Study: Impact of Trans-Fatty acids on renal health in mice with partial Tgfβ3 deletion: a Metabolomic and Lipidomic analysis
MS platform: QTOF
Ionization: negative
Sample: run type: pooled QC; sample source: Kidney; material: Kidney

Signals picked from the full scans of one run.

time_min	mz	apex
25.56	508.875	1.2e3
25.56	462.976	1.1e3
25.56	404.856	1.0e3
25.58	545.970	1.4e3
25.58	562.968	1.3e3
25.58	165.041	1.2e3
25.58	500.976	1.1e3
25.58	118.897	1.1e3
25.58	148.950	1.1e3
25.58	217.952	9.9e2
25.60	188.933	2.1e3
25.60	560.977	1.2e3
25.60	874.943	1.1e3
25.60	258.982	1.1e3
25.61	99.946	2.5e3
25.61	56.944	1.1e3
25.65	443.830	2.5e3
25.65	188.947	1.8e3
25.65	150.962	1.6e3
25.66	116.986	1.4e3
25.66	266.151	1.2e3
25.66	344.979	1.1e3
25.66	268.983	1.0e3
25.68	474.192	1.0e3
25.70	824.946	1.3e3
25.70	303.861	1.2e3
25.71	924.939	1.2e3
25.71	173.909	1.2e3
25.71	166.866	1.1e3
25.71	170.912	1.1e3
25.71	432.182	1.0e3
25.73	254.932	1.3e3
25.73	233.930	1.2e3
25.73	384.862	1.1e3
25.73	573.790	1.0e3
25.75	141.889	1.1e3
25.76	276.896	1.0e3
25.78	740.080	1.0e3
25.80	762.952	1.1e3
25.80	480.816	1.0e3
25.80	459.002	1.0e3
25.81	458.862	1.0e3
25.81	321.894	9.9e2
25.83	373.953	2.8e3
25.83	336.860	2.6e3
25.83	328.955	1.2e3
25.83	340.204	1.1e3
25.85	254.935	1.8e3
25.85	148.948	1.2e3
25.85	303.883	1.1e3
25.86	116.986	1.4e3
25.86	171.875	1.3e3
25.86	337.868	1.2e3
25.86	950.945	1.2e3
25.86	233.942	1.1e3
25.88	489.826	1.1e3
25.88	474.192	1.0e3
25.90	196.921	1.3e3
25.91	390.876	1.3e3
25.91	154.992	1.2e3
25.91	480.816	1.1e3
25.93	236.929	1.1e3
25.93	181.992	1.0e3
25.95	219.951	1.4e3
25.95	254.986	1.2e3
25.95	573.790	1.0e3
25.96	974.934	1.2e3
25.96	89.918	1.0e3
25.98	530.866	1.3e3
25.98	262.912	1.0e3
26.00	147.011	1.8e3
26.00	200.986	9.8e2
26.01	305.862	2.0e3
26.01	123.878	1.8e3
26.01	84.939	1.2e3
26.01	610.974	1.1e3
26.01	266.151	1.0e3
26.03	453.788	1.1e3
26.05	375.843	2.5e3
26.05	128.997	1.6e3
26.05	291.884	1.3e3
26.05	61.989	1.2e3
26.05	460.212	1.1e3
26.05	524.973	1.0e3
26.06	521.775	1.4e3
26.11	489.829	1.2e3
26.13	160.976	2.1e3
26.13	131.996	1.4e3
26.13	123.005	1.0e3
26.15	162.933	1.4e3
26.15	232.892	1.4e3
26.15	660.820	9.9e2
26.16	96.939	1.4e3
26.18	205.984	1.1e3
26.18	166.867	1.0e3
26.18	301.931	1.0e3
26.20	404.854	1.1e3
26.21	336.865	2.6e3
26.23	459.002	1.2e3
26.23	295.989	1.1e3
